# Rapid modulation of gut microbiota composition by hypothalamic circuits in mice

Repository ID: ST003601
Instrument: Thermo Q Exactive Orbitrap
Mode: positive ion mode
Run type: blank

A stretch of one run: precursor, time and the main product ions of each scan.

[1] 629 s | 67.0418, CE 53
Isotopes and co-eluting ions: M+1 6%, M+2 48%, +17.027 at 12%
peaks = {53.4213: 1.00}

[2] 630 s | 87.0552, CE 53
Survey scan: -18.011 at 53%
peaks = {87.0554: 1.00, 79.7535: 0.02, 61.3295: 0.02, 59.3163: 0.02}

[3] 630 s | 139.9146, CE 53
peaks = {127.7339: 0.52, 121.1663: 0.55, 119.3616: 0.53, 99.0553: 1.00, 93.2495: 0.50, 80.5511: 0.40, 70.2790: 0.49, 67.2631: 0.45, 53.7822: 0.45}

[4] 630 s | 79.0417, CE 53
peaks = {79.0418: 0.09, 74.8011: 0.04, 66.9379: 0.04, 66.0339: 0.05, 63.9981: 0.07, 60.0709: 0.04, 58.8672: 0.04, 52.0186: 1.00}

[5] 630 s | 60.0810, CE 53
peaks = {60.0811: 1.00, 60.0559: 0.08, 60.0447: 0.08, 59.8137: 0.01}

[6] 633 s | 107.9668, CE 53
peaks = {94.3867: 0.90, 92.0044: 0.98, 80.2005: 1.00, 64.4700: 0.80, 55.8740: 0.87}

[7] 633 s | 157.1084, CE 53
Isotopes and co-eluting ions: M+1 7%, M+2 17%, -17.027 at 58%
peaks = {157.1086: 1.00, 149.8156: 0.43, 128.0822: 0.82, 92.0024: 0.58, 70.0214: 0.33, 58.0654: 0.33}

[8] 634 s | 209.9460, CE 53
peaks = {168.0796: 0.53, 161.8586: 0.51, 92.0037: 1.00, 75.9085: 0.38}

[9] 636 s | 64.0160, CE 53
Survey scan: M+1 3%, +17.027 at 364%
peaks = {64.0184: 1.00, 55.6732: 0.36}

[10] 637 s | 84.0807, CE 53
peaks = {84.0808: 1.00, 56.0661: 0.18}

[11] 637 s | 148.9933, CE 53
peaks = {121.0814: 0.97, 120.0105: 1.00, 115.4074: 0.94, 84.1389: 0.95, 82.1525: 0.97, 52.8353: 0.97}

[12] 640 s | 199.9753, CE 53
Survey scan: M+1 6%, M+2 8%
peaks = {183.4507: 0.58, 126.5748: 0.58, 114.5282: 0.58, 92.0041: 1.00, 80.5902: 0.51, 78.2907: 0.51, 69.4035: 0.43, 59.5941: 0.48, 57.2428: 0.46, 54.6419: 0.44, 51.5318: 0.39}

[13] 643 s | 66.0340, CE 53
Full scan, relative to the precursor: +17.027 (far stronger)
peaks = {66.0341: 1.00, 55.6341: 0.02}

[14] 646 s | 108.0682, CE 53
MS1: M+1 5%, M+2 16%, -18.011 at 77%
peaks = {97.7330: 0.89, 97.3111: 1.00, 91.4239: 0.83, 89.7271: 0.87, 86.7197: 0.95, 69.7209: 0.92, 57.4814: 0.72}

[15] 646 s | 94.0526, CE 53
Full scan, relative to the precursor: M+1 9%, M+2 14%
peaks = {92.0011: 0.50, 52.0186: 1.00}

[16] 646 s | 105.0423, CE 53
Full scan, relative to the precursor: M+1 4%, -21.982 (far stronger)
peaks = {92.0048: 0.71, 91.9993: 0.73, 88.0757: 1.00, 70.0647: 0.34, 65.0136: 0.49}

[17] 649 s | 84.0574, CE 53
peaks = {84.0560: 1.00, 59.9554: 0.25, 56.0499: 0.35}

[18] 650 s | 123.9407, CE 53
peaks = {83.0608: 1.00, 61.9772: 0.60}

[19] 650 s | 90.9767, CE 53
peaks = {81.0429: 0.79, 73.0841: 1.00, 59.0832: 0.66, 50.0156: 0.90}

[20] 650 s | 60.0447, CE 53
peaks = {60.0447: 1.00, 55.0868: 0.10}

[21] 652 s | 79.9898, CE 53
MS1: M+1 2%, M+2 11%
peaks = {66.5371: 0.96, 59.7703: 0.85, 53.0220: 1.00}

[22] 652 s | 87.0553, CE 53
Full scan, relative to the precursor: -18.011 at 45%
peaks = {87.0555: 1.00, 67.9722: 0.03}

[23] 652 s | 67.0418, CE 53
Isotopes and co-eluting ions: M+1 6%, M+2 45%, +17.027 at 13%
peaks = {67.0420: 1.00, 54.8468: 0.36, 51.4110: 0.40}

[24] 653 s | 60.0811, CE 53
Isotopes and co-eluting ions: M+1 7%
peaks = {60.0811: 1.00, 60.0559: 0.04, 60.0448: 0.05}

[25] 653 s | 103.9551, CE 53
peaks = {86.0967: 0.71, 86.0603: 0.62, 62.0605: 0.52, 60.0812: 1.00, 58.0656: 0.90}

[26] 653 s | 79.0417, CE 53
peaks = {79.0414: 0.05, 63.9980: 0.07, 59.2846: 0.04, 52.0187: 1.00, 51.0074: 0.03}

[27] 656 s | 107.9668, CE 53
peaks = {92.0044: 1.00, 81.9616: 0.50, 76.9231: 0.49}

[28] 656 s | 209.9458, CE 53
peaks = {202.0045: 0.76, 185.1207: 0.84, 184.4896: 0.80, 172.6224: 0.88, 111.4933: 0.69, 87.7109: 1.00, 80.1412: 0.77, 69.4249: 0.65, 58.5796: 0.66, 53.0441: 0.65}

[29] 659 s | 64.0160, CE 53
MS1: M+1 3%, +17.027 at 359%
peaks = {64.0183: 1.00, 57.8580: 0.35, 53.4665: 0.31}

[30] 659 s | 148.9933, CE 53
peaks = {124.0706: 0.80, 115.4724: 1.00, 109.4639: 0.97, 108.0573: 0.79, 83.6527: 0.89, 61.1782: 0.79, 59.5840: 0.78}

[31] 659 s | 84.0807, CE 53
peaks = {84.0808: 1.00, 67.8811: 0.31}

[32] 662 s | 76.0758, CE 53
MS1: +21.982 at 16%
peaks = {76.0755: 0.26, 65.2188: 0.14, 61.6980: 0.13, 58.0655: 1.00, 55.6933: 0.12, 54.8267: 0.12}

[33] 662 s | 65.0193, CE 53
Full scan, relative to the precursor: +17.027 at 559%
peaks = {65.0259: 1.00, 64.9579: 0.83}

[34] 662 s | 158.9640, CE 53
peaks = {141.1173: 0.48, 114.0663: 0.66, 92.0053: 1.00, 72.0446: 0.39, 54.9498: 0.35}

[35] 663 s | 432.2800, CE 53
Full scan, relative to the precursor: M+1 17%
peaks = {432.2822: 0.78, 415.2544: 1.00, 411.2682: 0.34, 281.7288: 0.38, 225.7581: 0.36, 179.0495: 0.32, 170.9417: 0.28, 92.0006: 0.94, 89.0599: 0.56}

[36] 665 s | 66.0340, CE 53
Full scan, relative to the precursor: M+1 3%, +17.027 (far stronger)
peaks = {66.0340: 1.00, 63.8237: 0.03, 63.0677: 0.02}

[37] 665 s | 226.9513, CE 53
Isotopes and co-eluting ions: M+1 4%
peaks = {122.3302: 0.20, 120.4569: 0.22, 105.4985: 0.17, 90.9768: 1.00, 86.5171: 0.21, 65.3459: 0.15, 58.5554: 0.16, 50.8382: 0.15}

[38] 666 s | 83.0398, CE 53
peaks = {77.0884: 0.82, 73.7976: 1.00, 72.7755: 0.99, 68.8381: 0.82, 59.2879: 0.84, 56.6077: 0.72}

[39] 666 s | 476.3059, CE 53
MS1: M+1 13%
peaks = {476.3073: 0.60, 459.2822: 0.45, 409.0827: 0.27, 269.9937: 0.23, 226.9825: 0.22, 92.0025: 1.00, 89.0595: 0.41, 65.0793: 0.22, 58.9277: 0.17}

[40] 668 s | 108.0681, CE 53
peaks = {92.0038: 1.00, 66.9330: 0.81, 66.9138: 0.83, 62.9998: 0.80}

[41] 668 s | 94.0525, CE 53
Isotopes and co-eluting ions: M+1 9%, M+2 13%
peaks = {77.3666: 0.45, 55.8300: 0.40, 52.0186: 1.00}

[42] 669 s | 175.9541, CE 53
peaks = {143.0114: 0.53, 142.0303: 0.49, 117.1173: 0.47, 113.0590: 0.48, 92.0026: 1.00, 90.9012: 0.49, 78.0979: 0.48}

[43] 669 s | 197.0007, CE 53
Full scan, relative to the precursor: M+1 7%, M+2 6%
peaks = {158.8496: 0.34, 152.0028: 0.38, 92.0049: 1.00, 72.9371: 0.58}

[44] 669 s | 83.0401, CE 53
peaks = {59.7788: 1.00, 54.3938: 0.89, 54.3909: 0.90}

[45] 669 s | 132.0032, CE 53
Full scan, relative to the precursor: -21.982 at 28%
peaks = {90.0791: 0.79, 72.0807: 1.00, 61.8093: 0.81, 56.5508: 0.84, 55.7601: 0.81, 51.8158: 0.71}

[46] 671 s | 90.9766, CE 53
peaks = {75.3806: 0.64, 73.0843: 0.75, 58.1557: 0.65, 51.1078: 0.56, 50.0155: 1.00}

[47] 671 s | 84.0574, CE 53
peaks = {84.0558: 1.00, 62.9118: 0.35}

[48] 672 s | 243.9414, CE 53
peaks = {107.9670: 1.00, 89.0684: 0.37, 67.0531: 0.41, 53.9245: 0.25}

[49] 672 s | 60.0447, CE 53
peaks = {60.0811: 1.00, 60.0560: 0.03, 60.0447: 0.06}

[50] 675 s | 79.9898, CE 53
peaks = {70.9015: 1.00}

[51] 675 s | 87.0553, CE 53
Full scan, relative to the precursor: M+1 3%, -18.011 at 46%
peaks = {87.0554: 1.00, 82.5512: 0.03, 70.0653: 0.03}

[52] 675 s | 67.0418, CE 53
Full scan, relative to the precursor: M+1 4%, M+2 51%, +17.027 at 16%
peaks = {56.1060: 0.93, 55.8658: 0.96, 55.5234: 1.00, 51.2063: 0.85}

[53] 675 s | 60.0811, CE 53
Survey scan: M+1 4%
peaks = {60.0811: 1.00, 60.0559: 0.02, 60.0448: 0.06}

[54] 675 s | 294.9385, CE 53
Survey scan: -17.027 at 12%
peaks = {167.9645: 0.57, 158.9637: 0.68, 92.0050: 0.98, 92.0001: 0.98, 90.9766: 1.00}

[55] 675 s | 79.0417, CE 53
peaks = {79.0417: 0.10, 63.9979: 0.08, 60.4763: 0.04, 53.5366: 0.04, 52.0480: 0.04, 52.0186: 1.00, 51.7734: 0.03}

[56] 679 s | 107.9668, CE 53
peaks = {92.0037: 1.00, 50.9194: 0.60}

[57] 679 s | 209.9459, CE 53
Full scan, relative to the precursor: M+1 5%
peaks = {205.9829: 1.00, 157.7787: 0.85, 124.9897: 0.77, 112.9376: 0.94, 105.6373: 0.86, 104.6036: 0.77, 81.6688: 0.75}

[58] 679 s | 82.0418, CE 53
peaks = {73.9385: 0.63, 68.0406: 0.56, 59.0086: 0.62, 55.0375: 1.00, 54.0366: 0.56, 54.0342: 0.92}

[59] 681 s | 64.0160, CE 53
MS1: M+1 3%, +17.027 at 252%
peaks = {64.0184: 1.00, 55.7757: 0.23, 55.4975: 0.27}

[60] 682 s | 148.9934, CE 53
peaks = {144.6549: 1.00, 138.6685: 0.95, 123.4853: 0.99, 88.9040: 0.96, 67.4641: 0.78, 67.2510: 0.89, 65.8919: 0.88, 63.1558: 0.90}
